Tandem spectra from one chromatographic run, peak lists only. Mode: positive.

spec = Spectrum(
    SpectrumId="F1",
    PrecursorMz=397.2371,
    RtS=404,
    peaks=[(397.235, 1000), (163.144, 346), (247.053, 300), (303.231, 292), (107.082, 275), (386.219, 275), (329.203, 262), (394.723, 258), (395.273, 258), (233.092, 250), (127.077, 246), (160.121, 242), (281.140, 242), (166.124, 233)]
)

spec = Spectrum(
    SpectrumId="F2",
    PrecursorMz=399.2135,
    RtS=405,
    peaks=[(399.215, 1000), (168.095, 236), (317.166, 227), (161.132, 221), (301.151, 203), (163.149, 196), (327.204, 196), (145.101, 190), (149.013, 190), (205.191, 190), (213.123, 190), (109.097, 187), (241.077, 187), (252.146, 184)]
)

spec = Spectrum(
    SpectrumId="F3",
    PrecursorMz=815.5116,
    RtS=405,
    peaks=[(815.514, 1000), (315.142, 78), (421.215, 75), (517.137, 75), (476.019, 73), (559.156, 73), (797.439, 70), (383.133, 68), (238.922, 67), (516.323, 66), (605.290, 65), (683.431, 65), (385.257, 63), (690.447, 63)]
)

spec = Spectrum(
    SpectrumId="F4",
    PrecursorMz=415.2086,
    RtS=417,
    peaks=[(333.205, 1000), (383.182, 402), (261.184, 379), (223.091, 369), (115.039, 293), (171.118, 288), (151.073, 277), (219.068, 214), (271.179, 183), (111.121, 178), (117.036, 176), (147.122, 171), (380.165, 171), (266.110, 163)]
)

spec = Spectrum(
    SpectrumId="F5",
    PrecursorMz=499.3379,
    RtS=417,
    peaks=[(499.340, 1000), (497.336, 124), (193.194, 91), (497.799, 79), (300.051, 78), (240.092, 77), (134.067, 69), (119.090, 67), (158.972, 65), (98.975, 63), (184.073, 63), (194.985, 63), (301.138, 63), (369.657, 62)]
)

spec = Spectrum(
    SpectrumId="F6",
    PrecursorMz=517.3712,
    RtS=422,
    peaks=[(517.370, 1000), (289.152, 193), (515.309, 191), (113.097, 156), (158.966, 152), (385.028, 142), (473.248, 140), (212.050, 131), (284.054, 125), (211.096, 123), (270.288, 123), (323.292, 121), (246.066, 117), (381.311, 115)]
)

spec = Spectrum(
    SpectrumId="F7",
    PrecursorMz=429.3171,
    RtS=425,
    peaks=[(429.318, 1000), (158.964, 132), (205.082, 129), (295.159, 128), (312.304, 114), (123.040, 99), (128.046, 94), (161.102, 91), (427.324, 91), (164.025, 86), (214.920, 80), (311.285, 80), (252.175, 79), (251.262, 78)]
)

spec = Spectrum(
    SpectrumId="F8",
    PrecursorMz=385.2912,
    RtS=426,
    peaks=[(385.293, 1000), (324.318, 209), (321.102, 172), (346.981, 141), (202.070, 127), (235.898, 123), (108.087, 121), (374.232, 119), (105.073, 117), (320.161, 117), (326.204, 117), (221.102, 115), (249.100, 115), (244.918, 108)]
)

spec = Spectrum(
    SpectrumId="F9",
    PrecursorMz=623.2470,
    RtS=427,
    peaks=[(623.251, 1000), (621.434, 610), (333.204, 541), (605.243, 425), (311.221, 293), (620.452, 284), (545.225, 272), (546.222, 246), (335.215, 194), (606.236, 177), (591.215, 166), (573.211, 149), (564.246, 129), (596.267, 121)]
)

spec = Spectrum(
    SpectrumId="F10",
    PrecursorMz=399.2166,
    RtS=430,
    peaks=[(159.007, 1000), (312.173, 319), (161.006, 309), (399.211, 291), (313.174, 278), (181.064, 213), (326.122, 200), (382.294, 200), (127.111, 181), (158.032, 178), (261.085, 178), (189.017, 175), (249.156, 175), (221.096, 172)]
)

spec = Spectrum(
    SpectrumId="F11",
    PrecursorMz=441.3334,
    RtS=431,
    peaks=[(441.334, 1000), (253.010, 30), (204.152, 29), (219.180, 29), (203.036, 28), (93.071, 28), (120.080, 28), (282.188, 28), (339.250, 27), (245.126, 27), (257.114, 27), (317.140, 26), (330.922, 26), (439.246, 25)]
)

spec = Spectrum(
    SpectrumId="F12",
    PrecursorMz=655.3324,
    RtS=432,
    peaks=[(655.334, 1000), (653.412, 139), (550.255, 132), (315.162, 104), (361.271, 89), (653.327, 89), (147.047, 87), (256.140, 83), (551.255, 83), (215.177, 82), (120.080, 79), (521.165, 79), (357.245, 76), (543.197, 76)]
)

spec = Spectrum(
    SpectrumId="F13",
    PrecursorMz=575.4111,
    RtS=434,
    peaks=[(575.415, 1000), (111.115, 47), (379.392, 34), (572.280, 30), (233.074, 25), (125.133, 24), (215.066, 24), (423.110, 22), (455.265, 22), (573.289, 22), (285.196, 21), (305.314, 21), (212.955, 20), (324.887, 20)]
)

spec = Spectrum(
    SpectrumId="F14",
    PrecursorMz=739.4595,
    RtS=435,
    peaks=[(739.462, 1000), (704.425, 594), (455.261, 348), (592.367, 310), (354.743, 271), (737.429, 226), (289.162, 210), (295.111, 210), (450.285, 200), (249.191, 197), (430.193, 190), (431.300, 190), (713.166, 187), (722.396, 187)]
)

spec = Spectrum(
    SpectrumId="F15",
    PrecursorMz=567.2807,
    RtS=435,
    peaks=[(567.282, 1000), (365.194, 64), (312.094, 60), (226.945, 58), (227.955, 57), (189.165, 56), (341.005, 55), (334.892, 54), (267.104, 51), (239.067, 50), (242.104, 50), (331.154, 49), (335.147, 49), (381.202, 47)]
)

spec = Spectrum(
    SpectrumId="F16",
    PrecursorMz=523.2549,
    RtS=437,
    peaks=[(523.255, 1000), (104.108, 32), (270.936, 29), (451.483, 28), (128.950, 27), (327.113, 26), (309.171, 26), (436.813, 25), (229.158, 25), (292.167, 24), (297.183, 24), (346.191, 24), (247.130, 24), (281.169, 23)]
)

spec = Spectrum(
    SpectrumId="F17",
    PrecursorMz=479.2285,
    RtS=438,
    peaks=[(479.230, 1000), (312.032, 38), (322.097, 35), (327.196, 34), (206.024, 32), (168.100, 30), (209.153, 29), (303.043, 28), (217.104, 27), (215.080, 26), (463.239, 26), (199.060, 25), (328.183, 25), (175.106, 25)]
)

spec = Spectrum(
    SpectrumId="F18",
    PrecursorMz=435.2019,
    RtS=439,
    peaks=[(435.201, 1000), (311.187, 214), (221.134, 211), (297.178, 211), (250.099, 208), (323.206, 208), (191.105, 202), (141.068, 199), (131.049, 177), (137.118, 177), (294.899, 177), (187.123, 174), (404.275, 171), (226.146, 168)]
)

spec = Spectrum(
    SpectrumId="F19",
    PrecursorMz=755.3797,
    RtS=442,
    peaks=[(755.383, 1000), (541.261, 304), (637.359, 171), (341.005, 163), (130.076, 146), (323.140, 141), (437.221, 141), (418.888, 138), (541.144, 136), (721.501, 136), (398.913, 133), (441.207, 133), (270.969, 131), (490.310, 131)]
)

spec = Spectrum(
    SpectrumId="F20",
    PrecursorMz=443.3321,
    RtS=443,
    peaks=[(443.337, 1000), (409.322, 346), (367.176, 329), (441.207, 257), (187.074, 250), (164.035, 243), (205.083, 233), (337.289, 223), (175.113, 219), (239.033, 219), (227.139, 212), (321.177, 212), (329.249, 212), (137.135, 205)]
)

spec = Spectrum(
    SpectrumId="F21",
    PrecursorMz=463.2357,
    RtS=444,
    peaks=[(343.193, 1000), (344.194, 428), (361.208, 345), (325.170, 140), (248.165, 134), (175.042, 123), (181.094, 123), (159.110, 117), (184.076, 117), (235.101, 117), (173.004, 115), (333.193, 104), (362.191, 104), (364.342, 104)]
)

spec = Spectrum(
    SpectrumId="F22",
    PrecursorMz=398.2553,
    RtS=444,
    peaks=[(287.125, 1000), (209.119, 771), (343.194, 641), (316.150, 627), (149.012, 425), (220.127, 412), (396.358, 405), (265.179, 392), (218.124, 386), (334.153, 379), (347.274, 379), (149.096, 373), (181.102, 366), (288.127, 366)]
)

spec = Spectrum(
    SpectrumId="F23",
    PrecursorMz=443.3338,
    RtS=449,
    peaks=[(443.337, 1000), (135.082, 188), (162.129, 164), (107.975, 151), (326.873, 151), (135.115, 138), (203.169, 133), (429.206, 133), (153.017, 124), (373.204, 122), (269.134, 118), (351.138, 118), (423.375, 116), (111.116, 111)]
)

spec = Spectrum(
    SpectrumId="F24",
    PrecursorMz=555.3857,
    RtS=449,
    peaks=[(555.387, 1000), (353.211, 151), (209.073, 139), (184.068, 135), (225.163, 135), (255.065, 131), (232.066, 127), (348.202, 127), (357.198, 125), (476.260, 121), (191.014, 119), (553.346, 117), (261.182, 115), (277.100, 115)]
)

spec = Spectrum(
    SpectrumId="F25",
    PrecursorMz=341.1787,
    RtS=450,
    peaks=[(341.179, 1000), (263.090, 247), (183.036, 212), (193.050, 194), (112.992, 187), (111.981, 185), (211.059, 178), (233.117, 176), (161.129, 174), (251.093, 171), (153.021, 160), (223.059, 155), (241.069, 151), (205.048, 139)]
)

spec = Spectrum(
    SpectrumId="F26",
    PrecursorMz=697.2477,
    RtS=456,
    peaks=[(697.250, 1000), (607.250, 314), (319.211, 202), (348.198, 176), (401.224, 168), (693.442, 168), (416.077, 166), (335.157, 158), (669.240, 156), (184.068, 153), (240.126, 153), (208.929, 148), (491.147, 148), (533.228, 148)]
)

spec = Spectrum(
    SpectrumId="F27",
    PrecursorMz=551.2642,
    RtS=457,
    peaks=[(551.266, 1000), (533.250, 254), (323.194, 115), (534.253, 87), (523.272, 78), (282.105, 53), (315.160, 45), (281.106, 44), (346.184, 42), (468.325, 42), (157.870, 41), (462.234, 41), (548.315, 41), (483.415, 40)]
)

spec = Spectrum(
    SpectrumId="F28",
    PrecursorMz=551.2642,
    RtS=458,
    peaks=[(551.267, 1000), (533.253, 214), (523.275, 84), (549.252, 61), (534.257, 55), (473.361, 51), (195.116, 47), (279.161, 43), (307.223, 43), (237.007, 43), (481.324, 42), (221.227, 41), (478.293, 41), (535.285, 41)]
)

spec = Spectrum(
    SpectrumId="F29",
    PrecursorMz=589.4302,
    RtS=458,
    peaks=[(589.431, 1000), (507.310, 152), (375.091, 65), (331.227, 57), (363.674, 51), (491.421, 46), (301.228, 45), (325.271, 45), (123.940, 43), (289.151, 43), (313.220, 43), (146.977, 42), (451.151, 42), (172.087, 41)]
)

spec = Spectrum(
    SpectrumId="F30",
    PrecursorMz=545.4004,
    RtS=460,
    peaks=[(545.404, 1000), (236.165, 64), (323.197, 59), (340.881, 55), (378.360, 54), (365.270, 52), (111.121, 51), (274.902, 51), (379.394, 47), (285.004, 46), (123.117, 46), (410.188, 45), (421.293, 45), (521.261, 45)]
)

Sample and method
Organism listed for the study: Scleractinia
MS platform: maXis
Preparation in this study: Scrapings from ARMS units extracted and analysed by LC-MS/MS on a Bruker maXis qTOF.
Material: ARMS unit scrapings
Setting: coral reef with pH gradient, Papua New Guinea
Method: maXis qTOF LC-MS
Dataset: Papua New Guinea pH gradient ARMS
